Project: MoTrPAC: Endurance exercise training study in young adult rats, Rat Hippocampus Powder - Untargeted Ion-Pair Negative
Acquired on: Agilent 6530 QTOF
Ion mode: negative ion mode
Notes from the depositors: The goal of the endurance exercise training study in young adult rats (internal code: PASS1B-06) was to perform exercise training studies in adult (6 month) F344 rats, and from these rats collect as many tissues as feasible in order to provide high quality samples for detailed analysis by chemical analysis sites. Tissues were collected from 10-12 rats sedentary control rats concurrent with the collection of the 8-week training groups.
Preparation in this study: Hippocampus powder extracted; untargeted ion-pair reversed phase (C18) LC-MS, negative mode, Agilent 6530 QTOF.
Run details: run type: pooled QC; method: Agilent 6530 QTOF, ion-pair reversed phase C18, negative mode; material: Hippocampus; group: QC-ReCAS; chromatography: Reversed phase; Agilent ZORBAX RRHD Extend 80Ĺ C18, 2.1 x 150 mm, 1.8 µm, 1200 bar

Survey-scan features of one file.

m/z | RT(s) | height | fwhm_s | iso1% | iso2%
911.249 | 938 | 8.9e2 | 4 | - | -
870.582 | 939 | 3.4e3 | 5 | 46 | -
833.414 | 939 | 3.3e3 | 7 | 45 | -
800.579 | 939 | 2.8e3 | 7 | 76 | -
698.172 | 939 | 2.5e3 | 7 | - | -
547.278 | 939 | 2.4e3 | 5 | - | -
656.314 | 939 | 1.8e3 | 12 | - | -
680.297 | 939 | 1.7e3 | 7 | - | -
532.196 | 939 | 1.6e3 | 9 | - | -
918.392 | 939 | 1.5e3 | 7 | 56 | -
347.220 | 939 | 1.5e3 | 7 | - | -
897.548 | 939 | 1.4e3 | 8 | 77 | -
323.220 | 939 | 1.4e3 | 12 | - | -
701.144 | 939 | 1.3e3 | 8 | - | -
764.523 | 939 | 1.2e3 | 5 | - | -
677.323 | 939 | 1.1e3 | 5 | - | -
570.328 | 939 | 1.1e3 | 11 | - | -
786.733 | 939 | 1.1e3 | 5 | - | -
909.468 | 939 | 1.1e3 | 4 | - | -
657.441 | 939 | 1.0e3 | 7 | - | -
711.540 | 939 | 9.9e2 | 7 | - | -
717.232 | 939 | 9.8e2 | 11 | - | -
765.276 | 939 | 9.7e2 | 4 | - | -
704.119 | 939 | 9.5e2 | 8 | - | -
613.391 | 939 | 9.2e2 | 6 | - | -
751.410 | 940 | 3.5e3 | 8 | - | -
1185.898 | 940 | 3.1e3 | 5 | 84 | -
750.641 | 940 | 2.9e3 | 5 | 59 | -
610.530 | 940 | 2.7e3 | 8 | - | -
915.416 | 940 | 2.0e3 | 7 | 52 | -
912.444 | 940 | 1.7e3 | 4 | - | -
856.569 | 940 | 1.7e3 | 6 | 74 | -
678.394 | 940 | 1.5e3 | 7 | 58 | -
533.396 | 940 | 1.5e3 | 9 | - | -
836.388 | 940 | 1.4e3 | 7 | - | -
379.157 | 940 | 1.3e3 | 6 | - | -
1132.662 | 940 | 1.3e3 | 5 | - | -
530.422 | 940 | 1.2e3 | 8 | - | -
675.414 | 940 | 1.1e3 | 6 | - | -
1025.840 | 940 | 1.1e3 | 6 | 103 | -
845.660 | 940 | 1.1e3 | 5 | - | -
636.385 | 940 | 1.1e3 | 9 | - | -
1129.688 | 940 | 9.9e2 | 4 | 96 | -
508.310 | 940 | 9.1e2 | 5 | - | -
1050.658 | 941 | 3.7e3 | 7 | 59 | 30
534.166 | 941 | 3.1e3 | 8 | - | -
521.456 | 941 | 2.4e3 | 7 | - | -
619.540 | 941 | 1.8e3 | 7 | - | -
422.174 | 941 | 1.7e3 | 7 | - | -
749.388 | 941 | 1.4e3 | 9 | - | -
689.247 | 941 | 1.4e3 | 9 | - | -
1135.637 | 941 | 1.2e3 | 5 | - | -
625.442 | 941 | 1.1e3 | 7 | - | -
561.357 | 941 | 1.1e3 | 41 | - | -
765.527 | 941 | 9.6e2 | 4 | - | -
611.520 | 941 | 9.4e2 | 5 | - | -
616.169 | 942 | 2.8e3 | 9 | 23 | -
692.223 | 942 | 2.6e3 | 9 | 31 | -
648.354 | 942 | 2.0e3 | 5 | - | -
947.865 | 942 | 1.5e3 | 8 | - | -
608.249 | 942 | 1.5e3 | 9 | - | -
619.144 | 942 | 1.5e3 | 8 | - | -
653.340 | 942 | 1.1e3 | 7 | - | -
1053.633 | 942 | 9.6e2 | 5 | - | -
931.519 | 942 | 8.9e2 | 6 | - | -
604.531 | 943 | 1.9e3 | 5 | - | -
695.197 | 943 | 1.7e3 | 11 | - | -
484.277 | 943 | 1.1e3 | 12 | - | -
963.508 | 943 | 1.1e3 | 13 | 81 | -
981.521 | 943 | 1.0e3 | 26 | 68 | -
560.386 | 943 | 9.2e2 | 5 | - | -
798.452 | 944 | 3.2e3 | 5 | 40 | -
706.312 | 944 | 2.7e3 | 7 | - | -
795.477 | 944 | 1.5e3 | 5 | - | -
965.525 | 944 | 1.5e3 | 16 | - | -
494.328 | 944 | 1.4e3 | 10 | - | -
838.590 | 944 | 1.1e3 | 7 | - | -
703.339 | 944 | 1.0e3 | 5 | - | -
598.357 | 944 | 9.1e2 | 9 | - | -
760.587 | 945 | 2.1e3 | 7 | 44 | -
659.510 | 945 | 2.0e3 | 4 | - | -
511.160 | 945 | 2.0e3 | 7 | - | -
763.489 | 945 | 1.9e3 | 4 | - | -
983.708 | 945 | 1.7e3 | 4 | - | -
824.591 | 945 | 1.5e3 | 5 | - | -
801.434 | 945 | 1.4e3 | 5 | - | -
496.306 | 945 | 1.3e3 | 26 | - | -
885.601 | 945 | 1.3e3 | 4 | - | -
884.602 | 945 | 1.3e3 | 13 | - | -
800.466 | 945 | 1.2e3 | 14 | - | -
851.449 | 945 | 1.2e3 | 4 | - | -
791.290 | 945 | 1.2e3 | 4 | - | -
713.298 | 945 | 1.1e3 | 4 | - | -
409.264 | 945 | 9.8e2 | 4 | - | -
924.556 | 945 | 9.3e2 | 5 | - | -
844.499 | 945 | 8.9e2 | 16 | - | -
766.464 | 946 | 3.2e3 | 5 | 35 | 33
578.233 | 946 | 2.2e3 | 8 | - | -
581.208 | 946 | 2.1e3 | 5 | - | -
575.259 | 946 | 1.8e3 | 7 | - | -
710.424 | 946 | 1.3e3 | 9 | 54 | -
887.573 | 946 | 1.2e3 | 8 | 70 | -
663.210 | 946 | 1.2e3 | 5 | - | -
704.442 | 946 | 1.1e3 | 4 | - | -
384.311 | 946 | 1.1e3 | 4 | - | -
683.949 | 946 | 1.0e3 | 13 | - | -
584.182 | 946 | 9.8e2 | 7 | - | -
883.525 | 946 | 9.1e2 | 9 | - | -
619.471 | 947 | 3.7e3 | 5 | 43 | -
547.473 | 947 | 2.7e3 | 5 | - | -
798.273 | 947 | 1.3e3 | 7 | - | -
937.584 | 947 | 1.3e3 | 7 | - | -
701.472 | 947 | 1.2e3 | 5 | - | -
654.432 | 947 | 1.2e3 | 5 | - | -
628.318 | 947 | 1.1e3 | 6 | - | -
934.613 | 947 | 1.1e3 | 4 | - | -
837.312 | 947 | 9.7e2 | 6 | - | -
739.417 | 947 | 9.7e2 | 11 | - | -
633.035 | 947 | 9.2e2 | 14 | - | -
450.297 | 947 | 9.1e2 | 5 | - | -
842.291 | 947 | 9.0e2 | 6 | - | -
883.251 | 947 | 9.0e2 | 7 | - | -
790.594 | 948 | 3.5e3 | 7 | 59 | -
437.189 | 948 | 1.4e3 | 7 | - | -
1108.716 | 948 | 1.4e3 | 4 | - | -
746.382 | 948 | 1.3e3 | 7 | - | -
1193.693 | 948 | 1.3e3 | 5 | - | -
1038.018 | 948 | 1.3e3 | 28 | - | -
736.439 | 948 | 1.2e3 | 8 | 53 | -
651.455 | 948 | 1.2e3 | 6 | - | -
513.242 | 948 | 1.2e3 | 6 | - | -
590.389 | 948 | 8.8e2 | 28 | - | -
431.239 | 949 | 3.6e3 | 6 | - | -
557.454 | 949 | 2.7e3 | 6 | - | -
516.216 | 949 | 2.5e3 | 5 | - | -
771.446 | 949 | 1.5e3 | 8 | - | -
868.063 | 949 | 1.4e3 | 16 | - | -
907.528 | 949 | 1.4e3 | 14 | 50 | 57
519.191 | 949 | 1.3e3 | 4 | - | -
668.628 | 949 | 1.2e3 | 28 | - | -
598.218 | 949 | 1.1e3 | 5 | - | -
623.524 | 949 | 1.0e3 | 4 | - | -
848.537 | 949 | 9.9e2 | 16 | - | -
535.473 | 949 | 9.4e2 | 6 | - | -
508.337 | 950 | 1.2e3 | 5 | - | -
876.523 | 950 | 1.0e3 | 11 | - | -
601.943 | 950 | 9.6e2 | 15 | - | -
401.899 | 951 | 2.3e3 | 18 | - | -
317.248 | 951 | 2.0e3 | 7 | - | -
316.921 | 951 | 1.5e3 | 16 | - | -
231.944 | 951 | 1.4e3 | 17 | - | -
562.362 | 951 | 1.3e3 | 4 | - | -
802.488 | 951 | 1.2e3 | 37 | - | -
953.041 | 951 | 1.2e3 | 27 | - | -
638.985 | 951 | 1.1e3 | 15 | - | -
602.352 | 951 | 1.0e3 | 6 | - | -
762.973 | 951 | 8.9e2 | 7 | - | -
610.372 | 952 | 3.8e3 | 9 | 60 | -
593.020 | 952 | 1.5e3 | 9 | - | -
698.426 | 952 | 1.4e3 | 7 | - | -
596.356 | 952 | 1.3e3 | 7 | - | -
1122.997 | 952 | 1.3e3 | 19 | - | -
399.323 | 952 | 1.2e3 | 86 | - | -
578.349 | 952 | 9.5e2 | 11 | - | -
701.400 | 953 | 1.9e3 | 6 | 52 | -
513.992 | 953 | 1.5e3 | 16 | - | -
516.966 | 953 | 1.5e3 | 11 | - | -
491.322 | 953 | 1.3e3 | 19 | - | -
920.545 | 953 | 1.3e3 | 18 | - | -
677.998 | 953 | 1.2e3 | 15 | - | -
392.976 | 953 | 1.1e3 | 15 | - | -
729.595 | 953 | 1.1e3 | 20 | - | -
636.011 | 953 | 1.0e3 | 14 | - | -
739.310 | 953 | 9.8e2 | 5 | - | -
967.548 | 953 | 9.5e2 | 12 | - | -
954.249 | 953 | 9.5e2 | 7 | - | -
712.440 | 954 | 3.7e3 | 7 | 52 | -
387.026 | 954 | 3.1e3 | 20 | - | -
800.394 | 954 | 2.1e3 | 4 | 46 | -
680.415 | 954 | 2.0e3 | 6 | - | -
556.981 | 954 | 1.7e3 | 13 | - | -
598.970 | 954 | 1.4e3 | 13 | - | -
225.994 | 954 | 1.3e3 | 13 | - | -
877.508 | 954 | 1.3e3 | 7 | - | -
950.537 | 954 | 1.3e3 | 29 | - | -
450.300 | 954 | 1.2e3 | 6 | - | -
528.473 | 954 | 1.1e3 | 9 | - | -
559.955 | 954 | 1.0e3 | 14 | - | -
686.921 | 954 | 9.8e2 | 12 | - | -
377.191 | 954 | 9.8e2 | 21 | - | -
692.432 | 954 | 9.6e2 | 6 | - | -
885.371 | 954 | 9.4e2 | 5 | - | -
951.552 | 954 | 9.3e2 | 54 | 57 | -
571.854 | 955 | 3.8e3 | 16 | - | -
486.876 | 955 | 2.9e3 | 8 | - | -
469.029 | 955 | 2.6e3 | 17 | - | -
554.233 | 955 | 2.6e3 | 5 | - | -
112.986 | 955 | 2.4e3 | 20 | - | -
390.001 | 955 | 2.1e3 | 18 | - | -
551.259 | 955 | 2.1e3 | 6 | - | -
